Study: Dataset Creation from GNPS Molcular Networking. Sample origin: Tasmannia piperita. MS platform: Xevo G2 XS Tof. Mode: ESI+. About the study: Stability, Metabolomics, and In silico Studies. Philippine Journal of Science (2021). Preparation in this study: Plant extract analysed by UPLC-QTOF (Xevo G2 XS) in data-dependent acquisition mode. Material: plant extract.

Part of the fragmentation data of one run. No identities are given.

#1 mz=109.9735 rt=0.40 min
108.902 100

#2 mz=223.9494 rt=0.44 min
100.965 15
102.942 100
115.052 25
117.065 16
117.987 17
119.030 15
119.996 53
120.950 48
121.893 21
122.021 16
122.950 44
123.068 12
123.929 24
124.952 29
126.894 11
127.894 10
128.063 12
132.900 29
137.938 15
138.959 10
139.915 10
140.049 11
140.900 19
141.936 9
143.858 10
154.909 13
172.881 18
199.872 14

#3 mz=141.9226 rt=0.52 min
100.959 56
102.051 72
103.043 67
103.951 100
116.051 72

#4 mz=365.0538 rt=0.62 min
100.934 12
102.996 52
110.946 46
113.020 27
113.940 88
114.997 100
115.956 51
117.018 13
123.959 21
125.020 25
126.947 91
129.009 32
133.002 13
138.997 15
139.954 13
140.963 31
141.956 14
143.020 19
143.952 15
145.007 19
146.001 16
147.084 24
153.013 23
157.004 17
169.005 27
189.006 21
190.842 18
198.965 12

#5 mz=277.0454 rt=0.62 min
100.928 24
107.004 37
110.972 100
111.962 24
113.938 40
114.945 99
115.057 33
123.002 20
126.945 86
127.051 32
128.061 92
128.872 27
129.070 52
132.905 32
133.014 70
141.072 21
145.021 48
150.942 55
152.063 94
153.066 48
154.072 19
154.960 32
170.025 31
171.035 60
173.066 19
180.924 71
183.043 31
201.048 35

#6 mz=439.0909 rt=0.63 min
109.983 21
110.972 32
111.962 23
112.953 37
113.936 65
114.943 59
115.954 16
122.954 33
123.948 18
126.945 100
127.954 34
128.963 24
139.952 31
140.075 17
140.963 42
142.945 19
145.979 24
156.963 17
165.970 20
173.064 18
174.964 24
181.963 16
182.070 18
185.000 19
195.983 30
212.106 21
235.039 21
240.881 19

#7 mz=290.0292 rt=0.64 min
100.934 15
103.052 14
107.048 7
107.967 11
110.977 100
111.890 8
112.918 18
113.940 24
115.054 28
117.956 11
119.045 8
120.955 11
123.043 38
124.988 18
127.053 16
128.063 10
128.875 13
134.972 11
136.871 8
136.988 11
139.053 12
141.067 10
147.044 9
151.055 8
168.051 7
168.930 16
181.006 8
210.907 8

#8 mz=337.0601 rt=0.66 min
103.000 25
104.959 37
110.977 41
112.920 41
113.940 95
114.943 98
117.958 39
118.058 28
122.954 31
123.868 32
124.988 42
126.945 84
127.862 29
128.875 36
128.981 27
134.970 26
140.965 36
144.866 30
154.945 25
155.090 28
162.830 50
174.974 27
191.940 29
226.071 50
237.139 52
240.040 34
257.929 100
283.850 32

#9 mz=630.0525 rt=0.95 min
113.940 14
121.978 14
125.976 13
137.976 14
140.963 16
149.976 27
155.985 23
157.967 17
165.973 36
167.985 13
171.981 17
181.966 26
183.980 25
195.980 16
199.976 100
200.984 35
201.995 43
211.978 16
217.987 47
227.973 43
228.981 16
245.985 50
246.991 40
259.996 13
263.993 74
264.998 17
306.002 25
318.007 25

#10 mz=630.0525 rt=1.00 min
113.938 14
121.978 15
137.976 15
140.963 19
149.976 33
155.988 28
157.967 22
165.970 44
167.988 17
171.983 17
181.966 24
182.974 14
183.983 31
195.980 19
199.976 100
200.984 37
201.992 45
211.978 20
217.990 56
227.970 47
228.978 18
245.985 50
246.991 43
260.000 17
263.997 79
265.001 20
306.009 28
318.003 28

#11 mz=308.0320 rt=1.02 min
103.002 12
104.999 39
106.979 75
108.992 43
110.972 30
113.018 38
113.940 43
114.936 17
118.978 28
120.995 87
123.011 83
124.988 100
126.938 13
128.900 28
129.009 31
132.995 76
137.019 14
139.005 40
140.960 14
147.981 16
148.990 64
151.002 31
151.992 13
152.987 17
163.963 14
167.003 27
209.875 19
210.881 13

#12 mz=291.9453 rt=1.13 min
100.926 16
106.979 18
109.015 10
110.013 42
110.955 38
111.964 10
112.968 17
113.940 100
114.947 29
115.054 16
115.949 17
116.958 15
120.952 35
122.952 10
123.961 10
124.993 32
126.952 23
128.967 37
130.908 12
131.949 25
132.907 25
134.910 9
138.968 9
140.963 32
144.915 16
152.060 10
152.970 12
196.812 20

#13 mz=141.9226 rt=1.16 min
115.052 100

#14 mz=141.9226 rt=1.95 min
100.954 83
102.043 83
102.998 100
104.892 61
128.068 61

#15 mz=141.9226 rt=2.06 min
107.905 100
138.397 76

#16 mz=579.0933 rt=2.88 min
107.048 9
109.028 16
119.047 8
123.043 74
127.037 100
135.043 76
137.022 8
139.041 54
147.044 13
149.023 30
151.040 14
159.044 13
163.039 41
173.061 9
175.039 22
177.056 10
179.033 9
187.040 14
189.054 9
191.034 27
197.062 12
201.057 14
203.034 26
229.049 18
243.064 8
245.046 12
257.039 22
271.061 10

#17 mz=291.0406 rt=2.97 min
101.037 2
103.054 6
104.053 4
105.032 21
106.037 2
107.048 3
109.026 2
110.026 2
111.043 11
113.899 5
115.052 42
116.057 5
118.036 2
119.047 19
123.043 100
124.048 9
128.063 3
131.048 5
132.057 3
137.024 2
138.039 2
139.038 11
140.039 2
143.047 3
147.041 8
152.065 2
169.063 3
190.853 2

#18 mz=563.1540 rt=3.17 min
102.994 46
107.048 30
121.056 27
123.043 36
137.062 28
159.044 63
169.964 53
175.037 25
176.969 26
186.051 32
187.034 26
204.076 30
221.968 25
281.016 27
285.178 37
301.101 37
310.809 25
316.975 34
337.134 27
351.088 100
359.743 39
360.935 26
365.118 31
369.864 29
370.234 31
387.129 25
453.959 47
508.896 32

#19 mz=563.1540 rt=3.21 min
103.058 43
105.066 68
107.048 43
110.035 33
112.022 41
117.073 32
119.079 37
123.038 72
131.053 84
139.038 57
145.026 55
159.044 100
168.019 54
171.048 46
175.039 54
183.814 30
185.039 85
187.976 34
203.052 28
209.019 43
232.952 54
288.911 40
292.200 54
297.039 71
349.086 35
351.107 46
365.130 98
366.131 38

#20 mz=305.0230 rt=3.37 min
101.037 7
102.047 6
103.054 16
105.032 52
107.048 7
115.052 53
116.062 9
117.069 6
121.027 43
122.033 6
123.043 91
124.048 8
127.053 52
128.063 100
129.065 18
131.046 19
133.007 7
137.022 9
139.055 51
140.051 8
143.047 6
147.041 11
149.028 8
153.018 25
157.063 17
168.062 8
184.055 10
185.053 6

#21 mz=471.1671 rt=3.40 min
116.907 31
117.034 23
122.006 27
123.045 42
132.900 100
134.922 75
135.048 38
141.011 25
145.026 30
150.914 58
151.979 22
158.979 23
159.113 33
163.039 35
169.972 23
175.037 30
187.040 23
187.953 46
188.964 33
189.981 26
202.926 22
211.925 23
216.964 31
220.984 56
238.973 30
239.971 27
247.129 23
249.117 25

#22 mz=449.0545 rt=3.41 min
115.052 2
131.048 2
153.018 28
154.019 2
187.956 7
203.034 4
216.961 4
229.049 2
243.064 10
244.070 2
245.084 2
255.065 5
258.054 6
271.061 100
272.069 51
273.075 9
284.070 2
286.050 3
287.057 3
295.064 2
299.056 11
300.065 22
301.069 5
311.055 5
313.068 12
314.079 2
325.076 2
329.065 5

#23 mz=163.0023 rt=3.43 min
102.049 30
104.055 16
106.902 25
108.900 20
110.011 28
111.024 23
112.035 18
113.036 52
114.036 18
115.052 100
117.029 17
122.015 20
126.052 28
134.014 24
137.034 30
139.058 56
161.042 59

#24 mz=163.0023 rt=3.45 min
104.053 27
106.907 23
108.996 11
110.015 39
111.020 9
113.042 37
115.057 36
118.027 10
122.010 24
125.142 17
137.036 22
138.039 9
139.050 100
161.039 10

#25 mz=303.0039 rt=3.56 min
101.037 12
103.054 21
104.057 9
105.032 20
107.050 12
108.016 15
109.026 32
115.054 61
116.057 14
117.067 13
121.029 26
123.047 14
125.020 14
126.047 18
127.053 100
128.063 35
131.046 19
137.024 20
139.053 10
143.047 9
145.063 9
148.043 10
153.020 45
155.052 61
156.052 9
161.021 9
203.031 9
229.046 12

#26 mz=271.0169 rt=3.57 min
101.037 10
103.058 4
107.046 5
115.052 100
116.057 14
117.034 31
118.041 6
119.047 18
121.031 23
122.033 4
123.018 4
126.045 7
127.053 13
128.058 10
131.048 8
139.053 34
140.063 11
141.072 10
145.029 48
146.031 6
150.041 9
151.053 11
152.063 12
153.020 61
154.024 4
155.047 15
168.056 10
169.063 4

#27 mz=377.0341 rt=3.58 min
100.989 27
103.056 36
105.032 24
109.981 100
110.968 36
115.050 31
117.031 95
121.031 48
123.050 23
131.051 36
135.043 67
145.029 32
151.035 31
155.095 44
157.102 21
163.044 25
163.984 45
169.047 23
185.017 21
185.975 34
223.030 21
225.039 21
243.952 44
248.127 34
260.125 27
265.028 23
293.036 26
294.028 41

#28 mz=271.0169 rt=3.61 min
101.037 8
103.052 4
111.007 4
113.033 5
115.054 100
116.062 11
117.031 30
118.041 6
119.050 19
121.029 21
125.023 7
126.045 6
127.053 14
128.058 9
131.048 9
139.055 33
140.061 11
141.067 8
145.029 46
146.031 5
150.046 8
151.050 6
152.060 10
153.018 57
154.022 4
155.049 16
168.059 8
169.026 4

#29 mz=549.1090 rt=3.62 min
119.050 3
153.018 11
271.061 100
272.065 12
273.065 1

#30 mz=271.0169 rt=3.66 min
101.037 8
103.054 7
113.040 4
115.052 100
116.060 12
117.034 28
118.043 5
119.050 19
121.027 38
125.016 5
126.043 7
127.055 14
128.063 13
131.048 10
139.055 31
140.063 9
141.075 10
145.029 52
146.036 4
150.049 9
151.055 10
152.060 9
153.018 50
154.019 7
155.049 14
168.056 9
171.043 4
197.073 4
